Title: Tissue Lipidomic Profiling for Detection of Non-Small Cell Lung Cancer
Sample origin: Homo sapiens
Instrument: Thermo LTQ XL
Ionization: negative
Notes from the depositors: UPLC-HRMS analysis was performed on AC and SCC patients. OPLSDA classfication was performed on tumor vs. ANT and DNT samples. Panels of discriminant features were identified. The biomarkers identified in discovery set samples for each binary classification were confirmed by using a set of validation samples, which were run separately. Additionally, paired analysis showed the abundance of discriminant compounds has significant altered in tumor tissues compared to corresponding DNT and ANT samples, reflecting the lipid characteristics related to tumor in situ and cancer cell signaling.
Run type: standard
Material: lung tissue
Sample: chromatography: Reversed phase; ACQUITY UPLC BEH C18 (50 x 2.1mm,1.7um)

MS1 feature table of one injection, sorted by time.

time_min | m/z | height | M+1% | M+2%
14.09 | 323.0599 | 3.9e4 | - | -
14.09 | 232.9306 | 3.7e4 | - | -
14.09 | 108.0190 | 3.1e4 | - | -
14.09 | 271.0075 | 2.8e4 | - | -
14.09 | 292.9875 | 2.7e4 | - | -
14.11 | 377.0615 | 4.8e4 | - | -
14.11 | 228.9026 | 4.4e4 | - | -
14.11 | 230.9315 | 4.2e4 | - | -
14.11 | 200.9543 | 3.9e4 | - | -
14.11 | 215.8373 | 3.8e4 | - | -
14.11 | 607.0447 | 3.7e4 | - | -
14.11 | 180.0296 | 3.6e4 | - | -
14.11 | 440.0264 | 3.6e4 | - | -
14.11 | 278.0399 | 3.4e4 | - | -
14.11 | 343.9262 | 2.9e4 | - | -
14.11 | 124.0392 | 2.9e4 | - | -
14.13 | 423.3278 | 5.5e4 | - | -
14.13 | 318.0964 | 5.3e4 | - | -
14.13 | 203.0599 | 5.2e4 | - | -
14.13 | 514.9894 | 4.8e4 | - | -
14.13 | 186.8874 | 4.6e4 | - | -
14.13 | 182.0461 | 4.1e4 | - | -
14.13 | 121.9428 | 4.0e4 | - | -
14.13 | 184.0510 | 4.0e4 | - | -
14.13 | 176.0458 | 3.9e4 | - | -
14.13 | 221.1544 | 3.8e4 | - | -
14.13 | 417.1257 | 3.6e4 | - | -
14.13 | 111.0188 | 3.2e4 | - | -
14.15 | 794.6138 | 4.7e4 | - | -
14.15 | 674.9146 | 3.7e4 | - | -
14.15 | 153.0296 | 3.6e4 | - | -
14.15 | 517.0727 | 3.0e4 | - | -
14.15 | 353.2003 | 2.8e4 | - | -
14.17 | 684.2298 | 5.4e4 | - | -
14.17 | 184.0786 | 4.0e4 | - | -
14.17 | 571.0199 | 3.8e4 | - | -
14.17 | 163.0392 | 3.3e4 | - | -
14.17 | 271.2283 | 3.1e4 | - | -
14.19 | 197.0461 | 5.0e4 | - | -
14.19 | 216.8793 | 4.4e4 | - | -
